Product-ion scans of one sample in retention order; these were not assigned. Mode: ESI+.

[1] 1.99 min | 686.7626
84.0835, 0.12 | 329.1306, 0.08 | 416.1547, 0.11 | 443.1510, 0.08 | 498.1616, 0.08 | 499.1804, 0.09 | 565.3087, 0.09 | 574.2399, 0.10 | 595.3015, 0.08 | 600.1821, 0.10 | 623.7781, 0.19 | 648.7446, 0.21 | 654.7399, 0.10 | 655.7440, 0.12 | 664.7321, 0.10 | 665.7524, 0.09 | 672.2448, 0.11 | 672.7504, 0.10 | 677.7520, 0.21 | 678.2516, 0.29 | 678.7534, 0.14 | 686.7587, 1.00

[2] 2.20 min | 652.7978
114.0512, 0.04 | 167.1195, 0.05 | 169.0975, 0.07 | 185.0906, 0.04 | 185.1278, 0.06 | 417.1399, 0.04 | 445.1426, 0.03 | 584.7608, 0.03 | 601.7739, 0.03 | 626.2618, 0.04 | 630.7909, 0.06 | 631.2823, 0.05 | 632.3159, 0.04 | 635.7902, 0.03 | 639.2921, 0.04 | 643.2963, 0.04 | 643.8010, 0.06 | 644.2972, 0.05 | 644.7956, 0.05 | 645.2919, 0.09 | 645.7949, 0.07 | 652.7961, 1.00

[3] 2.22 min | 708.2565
256.0710, 0.11 | 269.0800, 0.17 | 342.1064, 0.12 | 343.1106, 0.10 | 646.7362, 0.10 | 655.2462, 0.19 | 655.7458, 0.11 | 664.2448, 0.20 | 668.7548, 0.13 | 677.2543, 0.59 | 677.7545, 0.42 | 678.2559, 0.46 | 685.2501, 0.10 | 686.2629, 0.61 | 686.7621, 0.39 | 687.2626, 0.22 | 690.2509, 0.12 | 699.2490, 1.00 | 699.7506, 0.65 | 700.2505, 0.38 | 705.7631, 0.16 | 708.2574, 0.37

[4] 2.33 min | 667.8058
84.0787, 0.03 | 86.0586, 0.02 | 113.0709, 0.02 | 114.0544, 0.03 | 129.1021, 0.04 | 157.0982, 0.02 | 167.1162, 0.04 | 169.0995, 0.03 | 175.1085, 0.02 | 185.0952, 0.03 | 204.0735, 0.02 | 301.1236, 0.02 | 644.7981, 0.03 | 645.7847, 0.03 | 646.2930, 0.04 | 653.8050, 0.04 | 654.3060, 0.03 | 658.3036, 0.03 | 658.8060, 0.05 | 659.3052, 0.05 | 659.8019, 0.03 | 667.8049, 1.00

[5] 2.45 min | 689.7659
127.0869, 0.06 | 129.1036, 0.06 | 360.1046, 0.06 | 527.1849, 0.05 | 608.7359, 0.05 | 635.2413, 0.07 | 658.2534, 0.07 | 658.7515, 0.07 | 667.2582, 0.13 | 667.7580, 0.14 | 668.7401, 0.06 | 672.2622, 0.07 | 675.2786, 0.06 | 678.7587, 0.06 | 679.2849, 0.06 | 679.7656, 0.05 | 680.2740, 0.17 | 680.7621, 0.19 | 681.2584, 0.05 | 685.2500, 0.05 | 685.7467, 0.06 | 689.7687, 1.00

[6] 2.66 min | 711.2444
457.2447, 0.07 | 651.7159, 0.07 | 673.7303, 0.13 | 674.2330, 0.10 | 675.7291, 0.10 | 686.7375, 0.08 | 688.2271, 0.12 | 689.2357, 0.09 | 689.7354, 0.08 | 695.2446, 0.20 | 695.7374, 0.39 | 696.2394, 0.36 | 696.7406, 0.11 | 697.2418, 0.18 | 697.7431, 0.08 | 701.2433, 0.08 | 701.7408, 0.21 | 702.2407, 0.18 | 702.7336, 0.11 | 703.2358, 0.08 | 704.2396, 0.09 | 711.2452, 1.00

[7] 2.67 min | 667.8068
84.0804, 0.04 | 86.0592, 0.05 | 167.1174, 0.04 | 198.1258, 0.04 | 209.1048, 0.04 | 301.1205, 0.04 | 336.1601, 0.04 | 486.4810, 0.04 | 507.2145, 0.04 | 546.7502, 0.04 | 549.7495, 0.05 | 594.2868, 0.06 | 608.7573, 0.08 | 618.2973, 0.04 | 628.2903, 0.04 | 637.7805, 0.05 | 653.3146, 0.05 | 653.8073, 0.04 | 654.8082, 0.04 | 658.8017, 0.06 | 659.3051, 0.07 | 667.8070, 1.00

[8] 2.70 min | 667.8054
129.1013, 0.03 | 175.1040, 0.04 | 211.1434, 0.03 | 299.1241, 0.03 | 304.1303, 0.03 | 344.1481, 0.03 | 589.2801, 0.03 | 608.7634, 0.03 | 617.7893, 0.03 | 628.2836, 0.03 | 636.2758, 0.03 | 636.8146, 0.04 | 644.8031, 0.03 | 645.2968, 0.03 | 646.2930, 0.04 | 646.7859, 0.03 | 652.7862, 0.03 | 654.3074, 0.03 | 658.7944, 0.06 | 659.2870, 0.04 | 660.8050, 0.04 | 667.8046, 1.00

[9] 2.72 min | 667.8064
70.0640, 0.06 | 84.0793, 0.08 | 101.0691, 0.06 | 129.1016, 0.04 | 157.0970, 0.07 | 169.0983, 0.04 | 185.1257, 0.05 | 303.1153, 0.05 | 392.1636, 0.04 | 462.2032, 0.04 | 487.4740, 0.04 | 547.2713, 0.05 | 627.2939, 0.04 | 635.2637, 0.05 | 636.7903, 0.05 | 645.2865, 0.05 | 653.8029, 0.09 | 654.3220, 0.05 | 658.3017, 0.06 | 658.8100, 0.10 | 659.2967, 0.08 | 667.8080, 1.00

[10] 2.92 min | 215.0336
72.9356, 0.09 | 90.9458, 0.07 | 94.0662, 0.05 | 98.0984, 0.05 | 100.9426, 0.09 | 114.9461, 0.42 | 117.9452, 0.04 | 131.9288, 0.12 | 131.9490, 0.15 | 131.9718, 0.12 | 132.9579, 0.75 | 140.9587, 0.06 | 142.9538, 1.00 | 151.0383, 0.05 | 154.9760, 0.05 | 155.0643, 0.06 | 155.9746, 0.14 | 158.9414, 0.07 | 173.9550, 0.06 | 192.9764, 0.05 | 198.0904, 0.05 | 199.0265, 0.05

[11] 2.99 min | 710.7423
651.7175, 0.15 | 673.7310, 0.08 | 674.2270, 0.12 | 675.7306, 0.09 | 687.2278, 0.10 | 688.2294, 0.08 | 688.7214, 0.14 | 695.2421, 0.31 | 695.7369, 0.43 | 696.2358, 0.31 | 696.7351, 0.19 | 697.2479, 0.12 | 697.7482, 0.09 | 698.2421, 0.08 | 701.2375, 0.15 | 701.7394, 0.18 | 702.2337, 0.13 | 702.7419, 0.09 | 703.2446, 0.14 | 703.7493, 0.14 | 704.2297, 0.08 | 710.7429, 1.00

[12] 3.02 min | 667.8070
214.1498, 0.06 | 268.1679, 0.06 | 279.1370, 0.06 | 316.1537, 0.06 | 334.1645, 0.05 | 374.2524, 0.05 | 398.1814, 0.06 | 424.1796, 0.05 | 426.2068, 0.09 | 434.1725, 0.07 | 544.2515, 0.08 | 555.3134, 0.08 | 583.2796, 0.09 | 583.7692, 0.07 | 641.2881, 0.07 | 653.3138, 0.08 | 653.8239, 0.11 | 654.3160, 0.05 | 658.3086, 0.07 | 658.8042, 0.11 | 659.3110, 0.08 | 667.8060, 1.00

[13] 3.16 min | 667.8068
70.0676, 0.05 | 113.0703, 0.12 | 128.1090, 0.18 | 185.1641, 0.07 | 212.1015, 0.12 | 263.1355, 0.09 | 276.1360, 0.06 | 279.1272, 0.08 | 357.1915, 0.06 | 377.1909, 0.07 | 399.1302, 0.06 | 440.2534, 0.08 | 507.2220, 0.11 | 517.2238, 0.07 | 518.2006, 0.07 | 545.7528, 0.06 | 633.2656, 0.06 | 644.8185, 0.06 | 645.7969, 0.07 | 653.8116, 0.11 | 658.3123, 0.08 | 667.8088, 1.00

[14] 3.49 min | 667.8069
70.0663, 0.08 | 86.0584, 0.06 | 113.0699, 0.08 | 129.1025, 0.08 | 159.0901, 0.09 | 187.1077, 0.08 | 216.1402, 0.07 | 229.1519, 0.08 | 247.1071, 0.08 | 311.1441, 0.08 | 331.1194, 0.06 | 426.2020, 0.06 | 487.2166, 0.06 | 489.2762, 0.07 | 529.2300, 0.07 | 591.7479, 0.05 | 608.2893, 0.06 | 627.7943, 0.05 | 645.7996, 0.07 | 658.3110, 0.13 | 659.3134, 0.14 | 667.8101, 1.00

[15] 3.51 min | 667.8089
114.0545, 0.14 | 127.0888, 0.08 | 131.0759, 0.07 | 156.0757, 0.14 | 166.0486, 0.11 | 201.1216, 0.09 | 213.1193, 0.09 | 217.1356, 0.10 | 242.1474, 0.14 | 258.1468, 0.07 | 261.1661, 0.07 | 289.1562, 0.08 | 387.1929, 0.07 | 406.6545, 0.08 | 429.2048, 0.07 | 561.6602, 0.08 | 635.7967, 0.07 | 644.8111, 0.12 | 645.7986, 0.08 | 658.7895, 0.14 | 659.2974, 0.08 | 667.8082, 1.00

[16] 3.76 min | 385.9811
126.0580, 0.04 | 146.0593, 0.07 | 158.0743, 0.05 | 163.9577, 0.09 | 165.9409, 0.04 | 174.0526, 0.04 | 178.1253, 0.04 | 190.0330, 0.05 | 197.0712, 0.05 | 205.1307, 0.19 | 210.0778, 0.09 | 211.0849, 0.70 | 212.0887, 0.15 | 223.0859, 1.00 | 224.0886, 0.19 | 226.9575, 0.05 | 267.9621, 0.06 | 303.0789, 0.04 | 341.9939, 0.06 | 366.1256, 0.12 | 367.1300, 0.06 | 384.1374, 0.20

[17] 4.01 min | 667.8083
89.0578, 0.08 | 114.0557, 0.13 | 165.0601, 0.11 | 167.1162, 0.14 | 287.1801, 0.09 | 351.3542, 0.10 | 352.6541, 0.08 | 366.0981, 0.10 | 432.1810, 0.08 | 450.1390, 0.08 | 508.1234, 0.09 | 515.2318, 0.09 | 538.2250, 0.10 | 621.8136, 0.09 | 644.8085, 0.15 | 646.2882, 0.11 | 658.7711, 0.09 | 658.8069, 0.22 | 659.3080, 0.09 | 659.8737, 0.08 | 661.6627, 0.10 | 667.8107, 1.00

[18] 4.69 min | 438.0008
146.0527, 0.05 | 156.9663, 0.04 | 243.0458, 0.04 | 272.9984, 0.04 | 273.9850, 0.06 | 274.9931, 0.11 | 276.1506, 0.06 | 287.0173, 0.08 | 288.0984, 0.05 | 289.0079, 1.00 | 290.0114, 0.25 | 291.0060, 0.06 | 293.0054, 0.04 | 300.0006, 0.04 | 301.0072, 0.10 | 307.0230, 0.06 | 318.9898, 0.04 | 333.9880, 0.46 | 334.9918, 0.08 | 342.1519, 0.04 | 377.9750, 0.04 | 378.9847, 0.09

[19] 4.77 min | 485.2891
135.1172, 0.06 | 147.1160, 0.08 | 158.0810, 0.13 | 159.1204, 0.05 | 173.1305, 0.05 | 183.1177, 0.06 | 199.1454, 0.13 | 209.1315, 0.08 | 213.1620, 0.17 | 225.1612, 0.06 | 227.1446, 0.12 | 227.1785, 0.09 | 241.1927, 0.06 | 295.2418, 0.09 | 319.2407, 0.24 | 337.2517, 0.78 | 338.2549, 0.15 | 412.2848, 1.00 | 413.2829, 0.31 | 430.2952, 0.16 | 431.2954, 0.06 | 470.2867, 0.19

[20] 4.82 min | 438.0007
67.0552, 0.08 | 84.0417, 0.05 | 98.0597, 0.05 | 199.0489, 0.06 | 201.9673, 0.11 | 247.0141, 0.07 | 274.9942, 0.15 | 276.9309, 0.11 | 289.0102, 1.00 | 290.0151, 0.19 | 291.0067, 0.09 | 295.1955, 0.12 | 300.0003, 0.10 | 301.0097, 0.17 | 310.1447, 0.07 | 320.9994, 0.12 | 333.9896, 0.51 | 334.9953, 0.12 | 359.6781, 0.05 | 395.2061, 0.05 | 405.8649, 0.06 | 436.2099, 0.06

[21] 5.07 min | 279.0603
72.0823, 0.08 | 98.9748, 0.25 | 100.0211, 1.00 | 102.0368, 0.05 | 118.0732, 0.05 | 120.0420, 0.10 | 136.0553, 0.05 | 140.0040, 0.06 | 142.1060, 0.06 | 146.0649, 0.06 | 156.8886, 0.13 | 160.9913, 0.09 | 174.8965, 0.05 | 177.0165, 0.06 | 180.0461, 0.54 | 181.0521, 0.05 | 191.0847, 0.04 | 204.0957, 0.05 | 212.1030, 0.06 | 221.0337, 0.06 | 240.1431, 0.05

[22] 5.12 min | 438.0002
107.0838, 0.04 | 151.1140, 0.04 | 221.9996, 0.03 | 274.9935, 0.13 | 276.1593, 0.05 | 276.9296, 0.07 | 289.0095, 1.00 | 290.0110, 0.37 | 291.0091, 0.05 | 295.1949, 0.04 | 295.9542, 0.04 | 296.1926, 0.04 | 299.9984, 0.04 | 301.0068, 0.07 | 301.1226, 0.04 | 302.0085, 0.04 | 307.0213, 0.16 | 333.9896, 0.30 | 334.9935, 0.10 | 335.9905, 0.04 | 384.3957, 0.04 | 417.0480, 0.04

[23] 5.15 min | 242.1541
98.9745, 1.00 | 99.9784, 0.06 | 110.9747, 0.03 | 116.9861, 0.13 | 116.9997, 0.05 | 137.0955, 0.03 | 140.0056, 0.03 | 155.0627, 0.03 | 158.0603, 0.06 | 158.9941, 0.06 | 159.0676, 0.47 | 160.0044, 0.04 | 160.0736, 0.12 | 160.9953, 0.04 | 172.0741, 0.13 | 173.0864, 0.04 | 182.0977, 0.03 | 184.0759, 0.34 | 185.0824, 0.13 | 199.0966, 0.04 | 216.1374, 0.03 | 242.1544, 0.66

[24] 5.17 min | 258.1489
98.9752, 0.59 | 116.0462, 0.08 | 144.0440, 0.22 | 146.0621, 0.16 | 155.9761, 0.11 | 156.0810, 0.07 | 158.0616, 0.29 | 159.0669, 0.17 | 160.0714, 0.10 | 172.0774, 0.25 | 174.0564, 0.24 | 175.0641, 0.20 | 183.0679, 0.23 | 184.0748, 0.63 | 185.0824, 0.24 | 186.0551, 0.08 | 188.0708, 0.07 | 198.0910, 0.71 | 199.0966, 0.13 | 202.0838, 0.07 | 212.1078, 0.12 | 258.1485, 1.00

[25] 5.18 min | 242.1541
71.0862, 0.03 | 98.9746, 0.64 | 108.0572, 0.03 | 116.9833, 0.05 | 130.0663, 0.03 | 140.0033, 0.04 | 146.9553, 0.03 | 155.0785, 0.02 | 158.0652, 0.06 | 158.9957, 0.04 | 159.0683, 0.79 | 160.0729, 0.11 | 160.9908, 0.07 | 161.0056, 0.03 | 172.0750, 0.14 | 173.0801, 0.04 | 184.0755, 0.27 | 185.0822, 0.08 | 186.0916, 0.04 | 198.0911, 0.03 | 199.0994, 0.06 | 242.1541, 1.00

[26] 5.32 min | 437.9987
116.0683, 0.06 | 121.1066, 0.06 | 166.0521, 0.05 | 195.1163, 0.06 | 272.9911, 0.07 | 273.9865, 0.06 | 274.9958, 0.07 | 276.9289, 0.08 | 287.9997, 0.11 | 289.0080, 1.00 | 290.0105, 0.19 | 291.0064, 0.09 | 301.0078, 0.10 | 302.9494, 0.06 | 332.9804, 0.09 | 333.9876, 0.49 | 334.9905, 0.10 | 335.9865, 0.22 | 376.9680, 0.08 | 377.1810, 0.05 | 377.9773, 0.07 | 400.9892, 0.08

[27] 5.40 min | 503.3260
159.0699, 0.01 | 242.1546, 0.06 | 243.1571, 0.02 | 244.1690, 1.00 | 245.1720, 0.19 | 246.1753, 0.02 | 260.1636, 0.84 | 261.1662, 0.15 | 262.1719, 0.02 | 266.1550, 0.02

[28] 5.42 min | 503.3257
242.1526, 0.07 | 243.1559, 0.01 | 244.1682, 1.00 | 245.1715, 0.18 | 246.1762, 0.02 | 260.1633, 0.81 | 261.1678, 0.16 | 262.1692, 0.02

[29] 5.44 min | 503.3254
159.0680, 0.02 | 242.1527, 0.09 | 243.1570, 0.01 | 244.1685, 1.00 | 245.1714, 0.21 | 246.1731, 0.02 | 260.1636, 0.86 | 261.1667, 0.16 | 262.1707, 0.02 | 266.1510, 0.01

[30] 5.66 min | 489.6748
268.0952, 0.24 | 269.0973, 0.05 | 280.0621, 0.06 | 298.0736, 0.03 | 305.0797, 0.11 | 306.0832, 0.02 | 314.0844, 0.10 | 316.0855, 0.02 | 319.0948, 0.40 | 320.0992, 0.03 | 324.0510, 0.02 | 328.0993, 0.21 | 329.1030, 0.04 | 333.1098, 1.00 | 334.1123, 0.11 | 335.1067, 0.02 | 336.1203, 0.01 | 342.1150, 0.53 | 343.1183, 0.07 | 370.0936, 0.06 | 388.1066, 0.02 | 489.6744, 0.11

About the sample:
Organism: Pseudomonas aeruginosa
Mass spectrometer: impact
Preparation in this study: Cultures disrupted, extracted with 1:1 ethyl acetate/methanol, dried, resuspended in methanol with glycocholic acid; Bruker Maxis II qTOF, C18 column, 9 min water-acetonitrile gradient, positive ESI data-dependent MS/MS.
Time: 72 h
Strain: PAO1
Setting: static 24-well plate, 37 C
Porcine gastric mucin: none
Medium: SCFM1 artificial sputum medium
Dataset: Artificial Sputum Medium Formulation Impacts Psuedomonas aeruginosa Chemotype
